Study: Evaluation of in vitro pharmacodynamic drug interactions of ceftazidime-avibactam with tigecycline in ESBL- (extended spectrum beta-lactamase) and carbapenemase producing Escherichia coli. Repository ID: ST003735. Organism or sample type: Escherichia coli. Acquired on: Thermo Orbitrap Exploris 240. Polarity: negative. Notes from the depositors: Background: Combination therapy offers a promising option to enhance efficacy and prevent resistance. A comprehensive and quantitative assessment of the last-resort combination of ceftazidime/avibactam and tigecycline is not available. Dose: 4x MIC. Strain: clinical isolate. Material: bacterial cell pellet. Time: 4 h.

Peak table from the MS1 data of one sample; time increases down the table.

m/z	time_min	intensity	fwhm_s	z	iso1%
147.0678	2.26	1.0e5	4	-	-
105.0459	2.26	8.5e4	4	-	-
107.0365	2.28	2.3e5	5	-	-
124.0518	2.28	2.0e5	8	-	-
133.0522	2.28	1.3e5	8	-	-
157.0523	2.28	1.1e5	3	-	-
118.0412	2.28	1.0e5	5	-	-
110.0361	2.28	8.3e4	9	-	-
134.0362	2.28	8.1e4	4	-	-
65.9986	2.29	1.0e5	4	-	-
231.9459	2.30	1.8e5	9	-	-
233.9438	2.30	9.4e4	9	-	-
134.0474	2.31	1.7e6	8	1	6
73.0296	2.31	1.1e6	5	-	-
197.0431	2.31	2.6e5	8	-	-
170.0241	2.31	8.5e4	8	-	-
145.0522	2.35	2.3e5	3	-	-
131.0365	2.35	1.0e5	3	-	-
159.0680	2.35	1.0e5	3	-	-
233.1047	2.36	9.0e4	9	-	-
131.0715	2.38	3.9e5	18	1	7
243.1716	2.38	3.5e5	11	1	15
136.8634	2.39	1.9e5	6	-	-
132.8680	2.40	7.8e5	29	-	-
61.0182	2.41	2.1e6	3	-	-
155.0020	2.41	4.6e5	13	-	-
179.0384	2.41	1.3e5	40	-	-
109.0409	2.42	3.2e5	3	-	-
107.0365	2.42	2.1e5	3	-	-
145.0522	2.42	2.0e5	3	-	-
124.0518	2.42	1.9e5	3	-	-
132.0569	2.42	1.6e5	3	-	-
130.0412	2.42	1.2e5	3	-	-
157.0523	2.42	1.2e5	6	-	-
133.0522	2.42	1.2e5	3	-	-
372.1606	2.42	9.6e4	7	1	20
118.0412	2.42	9.2e4	3	-	-
148.0519	2.42	8.3e4	3	-	-
136.0518	2.42	7.7e4	3	-	-
302.0664	2.43	9.0e5	8	1	10
326.1110	2.43	5.7e5	8	1	12
329.0855	2.43	4.0e5	8	1	12
266.0897	2.43	2.0e5	8	-	-
73.0296	2.44	1.1e6	13	-	-
167.8369	2.44	6.1e5	7	-	-
82.9542	2.44	1.8e5	4	-	-
309.1708	2.44	1.7e5	11	1	22
312.0953	2.44	1.2e5	8	1	11
133.9919	2.45	1.6e5	6	-	-
192.0529	2.46	1.5e5	7	-	-
136.8633	2.47	1.9e5	6	-	-
127.0015	2.47	1.1e5	115	-	-
179.0383	2.47	1.1e5	9	-	-
107.0365	2.48	1.8e5	4	-	-
145.0521	2.48	1.7e5	3	-	-
107.0446	2.48	1.7e5	4	-	-
145.0522	2.51	1.4e5	4	-	-
374.1728	2.52	8.8e4	7	1	23
133.9919	2.53	7.3e5	6	1	4
61.0182	2.54	2.1e6	14	-	-
167.8369	2.59	6.4e5	6	-	-
145.0522	2.59	7.6e4	2	-	-
264.0298	2.60	5.9e5	5	1	7
61.0182	2.61	2.1e6	4	-	-
136.8634	2.61	1.9e5	11	-	-
167.8369	2.62	5.2e5	5	-	-
194.9061	2.62	2.0e5	61	-	-
94.9951	2.64	2.0e5	6	-	-
121.0297	2.65	2.2e5	33	-	-
135.0314	2.66	1.7e6	6	-	-
73.0296	2.66	1.1e6	6	-	-
107.0364	2.66	1.4e5	4	-	-
145.0522	2.66	1.1e5	4	-	-
132.0569	2.66	8.8e4	4	-	-
106.0412	2.68	1.7e6	4	1	6
202.1087	2.68	1.3e5	11	1	8
155.0020	2.69	4.8e5	8	-	-
224.8037	2.69	9.0e4	4	-	-
61.0182	2.71	2.2e6	10	-	-
378.1622	2.72	1.2e5	11	1	26
171.0680	2.73	1.2e5	3	-	-
136.8634	2.74	2.0e5	14	-	-
340.1883	2.76	1.1e6	9	1	15
403.1842	2.76	6.0e5	11	1	16
376.1652	2.76	4.2e5	11	1	16
73.0296	2.78	1.1e6	11	-	-
121.0297	2.78	8.7e5	11	1	8
220.0090	2.78	4.1e5	12	-	-
379.1015	2.78	3.7e5	6	1	17
179.0384	2.78	1.3e5	42	-	-
293.0520	2.79	8.3e5	9	1	11
309.0259	2.79	3.7e5	9	1	11
158.9393	2.79	8.4e4	163	-	-
106.0412	2.80	1.3e6	4	-	-
136.0284	2.80	1.6e5	10	-	-
375.0555	2.80	8.2e4	9	-	-
234.9277	2.80	8.2e4	9	-	-
124.0518	2.81	1.6e5	3	-	-
192.9900	2.81	1.5e5	12	1	8
107.0365	2.81	1.5e5	2	-	-
145.0522	2.81	1.1e5	2	-	-
132.0569	2.81	9.5e4	2	-	-
65.9986	2.81	7.7e4	3	-	-
133.0522	2.81	7.6e4	3	-	-
135.0331	2.82	2.9e5	4	-	-
115.0038	2.82	2.1e5	12	-	-
217.0345	2.82	2.0e5	12	-	-
61.9890	2.82	1.4e5	4	-	-
232.9299	2.83	1.5e5	9	-	-
171.0081	2.84	1.8e5	11	-	-
234.9567	2.84	8.5e4	10	-	-
61.0181	2.85	2.1e6	2	-	-
71.0139	2.86	1.1e5	20	-	-
377.2049	2.86	9.0e4	8	-	-
61.0182	2.87	2.1e6	4	-	-
314.2089	2.87	2.2e5	10	1	20
155.0019	2.89	4.1e5	5	-	-
110.9759	2.89	4.1e5	3	-	-
107.0365	2.90	2.2e5	2	-	-
145.0523	2.90	2.0e5	2	-	-
124.0518	2.90	1.8e5	2	-	-
107.0446	2.90	1.5e5	2	-	-
171.0679	2.90	1.4e5	2	-	-
120.0569	2.90	1.1e5	2	-	-
130.0412	2.90	1.1e5	2	-	-
186.0788	2.90	1.0e5	2	-	-
157.0524	2.90	9.9e4	2	-	-
163.0628	2.90	9.2e4	2	-	-
133.0522	2.90	8.3e4	3	-	-
123.0566	2.90	7.8e4	2	-	-
159.0679	2.90	7.7e4	2	-	-
61.0181	2.93	2.1e6	4	-	-
73.0296	2.93	9.7e5	4	-	-
190.0373	2.93	2.0e5	15	1	10
101.0245	2.94	1.3e5	13	-	-
171.8320	2.95	1.4e5	15	-	-
129.0195	2.96	1.1e5	18	-	-
251.0788	2.96	1.1e5	9	1	12
168.8365	2.96	9.1e4	14	-	-
172.0982	2.98	9.3e4	11	-	-
65.0146	2.99	4.8e5	13	-	-
109.0409	2.99	2.4e5	3	-	-
107.0365	2.99	1.5e5	2	-	-
132.0569	2.99	1.4e5	2	-	-
171.0679	2.99	1.4e5	3	-	-
157.0524	2.99	1.2e5	2	-	-
145.0523	2.99	1.1e5	2	-	-
159.0679	2.99	1.1e5	2	-	-
186.0788	2.99	1.0e5	3	-	-
203.9397	2.99	8.7e4	10	-	-
163.0628	2.99	8.7e4	2	-	-
130.0413	2.99	8.4e4	2	-	-
118.0413	2.99	7.7e4	3	-	-
229.1560	3.01	7.9e5	12	1	11
61.0182	3.03	2.1e6	9	-	-
170.8335	3.03	1.6e5	13	-	-
172.8302	3.03	7.8e4	13	-	-
180.9238	3.05	1.5e5	43	-	-
149.0280	3.05	1.0e5	18	-	-
136.8634	3.06	1.5e5	4	-	-
141.0171	3.07	1.5e6	27	-	-
194.8559	3.10	1.4e5	3	-	-
61.0182	3.11	2.1e6	3	-	-
125.0471	3.11	9.0e4	9	-	-
136.8634	3.12	1.4e5	5	-	-
356.1722	3.14	3.4e5	49	-	-
221.8749	3.15	3.2e5	6	-	-
194.8559	3.15	2.2e5	8	-	-
217.8784	3.15	1.8e5	8	-	-
223.8727	3.15	1.7e5	6	-	-
198.9046	3.15	1.6e5	5	-	-
161.9139	3.15	1.6e5	8	-	-
197.8524	3.15	1.3e5	8	-	-
195.8555	3.15	9.0e4	8	-	-
231.9437	3.15	8.2e4	6	-	-
61.0182	3.16	2.2e6	6	-	-
244.8974	3.16	1.1e6	5	-	-
243.8995	3.16	6.5e5	6	-	-
245.8950	3.16	2.4e5	6	-	-
162.9402	3.16	9.9e4	7	-	-
159.8871	3.16	7.9e4	8	-	-
132.8680	3.17	5.7e5	36	-	-
211.9468	3.17	3.6e5	6	-	-
417.8734	3.17	8.1e4	6	-	-
433.8472	3.17	7.4e4	5	-	-
225.9268	3.17	7.4e4	6	-	-
304.1153	3.18	1.4e5	9	-	-
196.8532	3.19	1.4e5	10	-	-
155.0020	3.20	4.4e5	19	-	-
136.8634	3.20	1.5e5	7	-	-
355.1882	3.20	7.6e4	54	-	-
106.0412	3.21	1.9e6	3	-	-
107.0365	3.21	1.2e5	3	-	-
186.0788	3.22	1.0e5	3	-	-
157.0524	3.22	9.5e4	3	-	-
61.0182	3.24	2.1e6	4	-	-
129.0559	3.25	3.7e5	3	-	-
153.0196	3.26	1.2e5	18	-	-
61.0182	3.28	2.2e6	3	-	-
340.2247	3.28	7.5e4	13	1	26
